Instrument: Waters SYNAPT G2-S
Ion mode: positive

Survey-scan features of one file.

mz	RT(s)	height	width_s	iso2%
287.100	295	4.2e2	48	-
175.111	295	3.1e2	43	-
131.085	300	8.1e2	20	-
237.934	300	7.3e2	63	-
187.126	300	5.3e2	60	-
127.038	300	4.7e2	21	-
279.156	300	4.2e2	36	-
177.055	300	3.9e2	32	-
313.078	300	3.1e2	56	-
174.128	300	1.7e2	28	-
409.181	303	5.6e2	20	-
453.171	303	4.1e2	20	-
271.207	303	3.9e2	28	-
221.078	303	2.8e2	48	-
158.961	308	7.3e2	63	-
305.148	308	5.8e2	32	-
131.049	308	4.7e2	25	-
138.990	308	3.2e2	56	-
140.995	308	3.1e2	28	-
151.922	312	8.9e2	40	-
236.939	312	8.7e2	63	-
218.928	312	8.7e2	60	-
130.966	312	8.6e2	63	-
125.986	312	8.4e2	63	-
245.893	312	6.7e2	35	-
131.962	312	5.8e2	60	-
269.907	312	2.2e2	40	-
191.932	312	1.9e2	28	-
167.917	316	6.9e2	63	-
194.117	316	5.9e2	56	-
117.959	316	5.0e2	63	-
385.183	316	4.8e2	41	-
250.899	316	4.8e2	52	-
124.956	316	4.7e2	63	-
149.059	316	4.6e2	35	-
246.083	316	4.1e2	36	-
222.959	316	3.8e2	52	-
125.071	316	2.9e2	28	-
150.915	316	2.6e2	28	-
152.071	316	2.4e2	25	-
